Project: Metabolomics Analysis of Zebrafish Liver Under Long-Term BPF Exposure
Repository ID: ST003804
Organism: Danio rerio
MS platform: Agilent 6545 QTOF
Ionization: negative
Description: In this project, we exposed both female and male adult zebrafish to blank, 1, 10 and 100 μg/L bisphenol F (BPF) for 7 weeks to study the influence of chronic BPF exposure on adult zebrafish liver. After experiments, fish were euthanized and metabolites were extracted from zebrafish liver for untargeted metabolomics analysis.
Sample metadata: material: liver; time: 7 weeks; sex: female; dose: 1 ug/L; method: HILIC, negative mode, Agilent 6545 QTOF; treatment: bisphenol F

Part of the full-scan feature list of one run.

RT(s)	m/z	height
338	171.0	2.3e3
338	403.0	1.8e3
338	407.1	1.4e3
338	307.0	7.1e2
339	203.1	3.3e5
339	415.1	1.4e4
339	391.1	5.2e3
339	99.0	2.9e3
339	487.1	9.0e2
339	429.1	6.9e2
339	85.0	5.2e2
340	113.0	1.1e3
340	390.1	1.1e3
340	185.0	6.5e2
341	104.0	5.6e3
341	383.1	3.1e3
341	402.0	4.8e2
342	174.0	1.1e3
344	396.1	5.0e2
347	245.0	5.8e3
347	83.0	7.8e2
348	175.0	2.3e3
348	248.1	6.5e2
349	784.2	1.2e3
349	354.1	6.5e2
350	361.0	1.0e3
351	173.0	1.6e3
351	227.0	9.8e2
352	236.1	6.0e2
353	215.0	2.4e3
353	209.0	9.1e2
353	349.2	5.1e2
354	195.1	6.8e3
354	165.0	4.9e3
354	71.0	2.7e3
354	367.1	2.0e3
354	143.0	1.5e3
354	217.0	9.8e2
354	220.0	6.4e2
354	353.1	4.9e2
355	179.1	1.6e4
355	89.0	1.1e4
355	119.0	5.8e3
355	359.1	4.8e3
355	113.0	2.8e3
355	161.0	2.8e3
355	101.0	2.2e3
355	147.0	1.4e3
355	85.0	7.3e2
355	131.0	7.2e2
355	225.1	5.2e2
355	149.0	4.8e2
356	547.2	6.0e2
356	345.1	4.7e2
356	111.0	4.4e2
358	165.0	1.1e4
358	143.0	1.4e3
359	298.1	2.4e4
359	310.1	1.5e3
359	292.0	8.0e2
359	383.1	6.3e2
360	118.1	3.3e4
360	310.1	2.3e3
360	174.0	1.9e3
360	292.1	1.2e3
360	74.0	1.0e3
362	304.1	9.8e2
363	88.0	2.2e4
363	130.1	1.4e4
364	87.0	1.6e3
364	115.0	1.5e3
365	175.0	1.0e5
365	124.0	6.2e4
366	351.1	3.7e3
366	126.0	3.3e3
367	300.0	5.9e3
367	359.0	1.7e3
367	358.0	4.6e2
370	124.0	3.4e5
370	249.0	2.3e4
370	320.1	4.3e2
371	80.0	7.7e3
371	499.1	1.8e3
371	168.0	8.2e2
371	318.1	7.8e2
372	624.1	7.2e2
372	171.0	6.2e2
375	749.1	5.3e2
376	874.1	6.2e2
376	999.1	4.9e2
377	195.0	1.9e3
380	403.6	1.5e3
381	298.0	2.1e3
381	808.1	1.7e3
381	279.1	1.4e3
381	255.2	9.1e2
381	404.1	4.5e2
382	173.0	1.3e3
383	83.0	5.5e2
383	271.0	4.4e2
384	270.1	1.0e3
385	154.1	6.9e3
386	195.1	4.2e3
386	300.1	8.7e2
387	127.1	2.2e3
387	255.2	9.5e2
387	365.1	5.4e2
388	145.1	6.9e4
388	291.1	3.2e3
389	313.1	1.4e3
389	128.0	5.3e2
392	319.0	9.7e2
392	277.1	7.2e2
393	205.0	5.4e2
394	131.0	8.0e3
394	337.1	1.2e3
395	487.2	3.4e3
395	113.0	7.3e2
395	114.0	4.6e2
396	305.0	4.8e2
397	473.2	2.9e3
397	143.1	5.6e2
397	466.1	5.6e2
398	161.0	5.3e3
398	341.1	2.3e3
398	191.0	2.3e3
398	173.0	1.6e3
398	496.2	1.1e3
398	683.2	6.8e2
398	116.9	6.8e2
399	664.1	2.0e3
399	146.0	1.9e3
399	179.1	1.6e3
399	129.0	9.6e2
399	209.0	9.0e2
399	533.1	7.4e2
399	124.0	5.5e2
399	286.1	4.5e2
400	104.0	1.5e3
400	147.0	1.5e3
400	446.2	9.9e2
401	89.0	4.9e2
401	87.0	4.7e2
401	551.1	4.5e2
402	250.0	4.9e2
403	688.2	1.5e3
403	173.0	6.1e2
403	324.1	5.3e2
404	346.1	1.4e4
404	453.1	1.0e3
404	236.0	7.6e2
405	653.1	1.3e3
406	111.0	4.0e3
406	79.0	2.5e3
406	418.1	9.4e2
406	189.0	7.2e2
408	306.1	7.8e4
408	613.2	1.4e3
409	152.5	5.0e2
410	221.1	7.3e2
411	174.1	5.1e3
411	128.0	6.2e2
412	146.0	2.1e4
412	131.1	2.4e3
412	102.1	1.2e3
412	662.1	7.1e3
412	540.1	2.0e3
413	488.2	3.1e3
413	214.1	6.4e2
413	321.1	5.9e2
413	516.2	4.8e2
414	267.1	1.0e3
415	225.1	2.0e3
416	268.1	1.3e3
417	174.0	6.8e3
417	474.1	1.1e3
417	173.0	6.2e2
417	231.1	4.9e2
417	83.0	4.5e2
418	224.0	8.2e2
418	194.9	7.4e2
418	203.1	5.7e2
418	213.1	5.0e2
420	88.0	2.1e3
420	115.1	5.1e2
421	132.0	3.9e4
424	244.1	3.2e4
424	79.0	4.3e3
424	96.0	2.6e3
424	228.1	2.6e3
424	123.0	2.2e3
424	167.0	1.5e3
424	427.1	7.1e2
424	731.3	4.4e2
425	97.0	2.7e4
425	182.1	8.0e3
425	168.0	1.1e3
425	124.0	9.5e2
425	548.2	9.0e2
425	103.0	8.3e2
425	280.0	8.3e2
425	152.0	6.5e2
425	365.1	4.5e2
426	134.0	6.5e2
428	117.0	5.1e3
429	154.1	1.2e3
429	168.0	6.6e2
430	269.1	4.9e2
431	171.0	3.6e3
432	179.1	6.3e2
433	147.0	3.5e3
434	558.1	2.5e3
435	145.0	7.7e3
435	323.0	2.8e3
435	101.0	1.9e3
435	83.0	4.9e2
435	96.0	4.5e2
436	649.2	5.3e2
436	194.9	4.6e2
437	383.1	5.2e2
438	171.0	1.1e3
438	169.0	4.4e2
439	189.1	7.7e2
440	487.1	8.6e2
442	606.1	1.8e4
442	190.0	2.5e3
442	172.0	1.5e3
442	154.0	4.7e2
444	210.0	2.1e3
445	503.2	7.2e3
445	426.0	6.4e3
445	161.0	2.3e3
446	347.0	1.7e4
446	341.1	3.6e3
446	443.1	7.3e2
446	851.2	6.4e2
447	425.1	6.6e2
448	613.1	5.3e2
449	229.0	6.2e2
450	445.0	6.2e2
450	601.1	6.1e2
452	84.0	5.6e3
453	254.9	4.5e2
455	97.0	1.1e4
455	115.0	3.4e3
455	292.9	1.6e3
455	140.0	8.9e2
455	71.0	6.2e2
456	133.0	6.7e4
456	79.0	2.9e3
456	194.9	2.2e3
456	91.0	1.5e3
456	231.0	1.1e3
456	196.9	8.5e2
456	176.9	4.3e2
457	89.0	6.1e2
458	153.0	1.7e3
458	196.0	8.8e2
458	305.0	4.9e2
459	135.0	3.4e3
459	207.0	3.2e3
460	174.9	5.1e2
460	322.0	4.4e2
462	357.0	1.5e3
463	259.0	3.0e3
466	91.0	1.5e3
470	289.0	1.2e3
470	221.1	6.3e2
471	565.0	1.7e4
473	665.2	5.0e3
477	169.0	1.3e4
477	403.0	1.1e3
478	362.1	9.7e2
480	185.0	1.7e3
481	506.0	6.1e3
483	91.0	1.5e3
485	519.1	7.7e2
485	83.0	4.6e2
486	259.0	6.8e3
486	91.0	1.6e3
487	357.0	5.0e3
487	139.0	2.8e3
487	173.0	4.5e2
490	173.0	1.1e3
490	80.0	5.2e2
491	351.1	2.2e3
491	270.9	1.1e3
491	129.0	4.4e2
493	97.0	2.1e4
493	194.9	5.0e3
493	196.9	5.4e2
493	283.0	5.3e2
494	264.9	2.1e3
494	371.5	1.4e3
494	174.9	1.3e3
494	744.1	9.6e2
494	99.0	7.2e2
494	252.9	7.2e2
495	79.0	1.5e3
496	167.0	4.5e3
496	89.0	2.1e3
497	119.0	1.5e3
498	116.9	7.6e2
503	97.0	6.2e2
507	77.0	4.4e2
508	145.0	8.0e2
509	123.0	4.7e2
510	483.0	4.6e2
511	101.0	4.2e3
514	182.9	1.3e3
516	611.1	8.4e2
517	154.9	4.1e3
517	75.0	8.9e2
517	260.9	4.9e2
518	117.0	4.3e4
518	161.0	1.3e4
518	73.0	1.3e4
518	198.9	5.9e3
518	236.9	2.7e3
518	298.9	1.0e3
518	336.8	8.4e2
518	238.9	7.5e2
518	156.9	7.1e2
518	305.1	5.2e2
518	292.8	4.6e2
519	200.9	8.8e2
521	220.9	1.5e3
524	138.9	3.5e3
524	182.9	3.2e3
525	85.0	4.9e2
526	101.0	1.7e4
526	123.0	4.4e3
526	145.0	2.7e3
526	204.9	1.4e3
526	244.9	4.9e2
527	167.0	2.5e3
527	188.9	9.0e2
536	579.0	1.6e3
537	91.0	1.5e3
543	145.1	6.6e2
549	173.1	1.1e3
557	104.0	1.8e3
558	194.9	6.4e2
560	320.1	1.1e3
575	97.0	4.5e2
581	133.0	5.0e2
600	97.0	4.4e2
601	173.0	3.3e3
604	154.9	7.0e2
628	232.9	5.5e2
637	95.0	9.2e3
646	96.0	5.4e2
655	77.0	7.6e2
671	105.9	6.5e2
772	293.2	4.4e2
831	191.0	1.2e3
835	175.0	3.9e3
836	97.0	9.4e2
858	156.9	6.4e2
958	293.2	5.1e2
961	173.0	3.4e3
961	337.9	2.6e3
961	91.0	1.7e3
961	560.9	1.3e3
962	249.0	4.4e4
965	119.0	3.8e4
965	966.0	6.1e3
1024	119.0	1.3e4
1062	119.0	1.3e4
1083	119.0	1.3e4
1086	119.0	1.2e4
1092	119.0	1.2e4
1106	119.0	1.3e4
1120	119.0	1.2e4
1139	119.0	1.3e4
1155	119.0	1.2e4
1160	119.0	1.2e4
1167	119.0	1.2e4
1178	119.0	1.2e4
1189	119.0	1.2e4
1202	119.0	1.2e4
1211	119.0	1.2e4
1226	119.0	1.2e4
1230	119.0	1.2e4
1239	119.0	1.2e4
1262	119.0	1.2e4
1268	119.0	1.2e4
1277	119.0	1.2e4
1297	119.0	1.2e4
1332	119.0	1.1e4
1338	119.0	1.1e4
1360	119.0	1.2e4
1367	119.0	1.2e4
1389	119.0	1.2e4
1400	119.0	1.2e4
1405	119.0	1.1e4
1407	103.0	4.7e2
1409	119.0	1.2e4
1425	119.0	1.1e4
1433	119.0	1.1e4
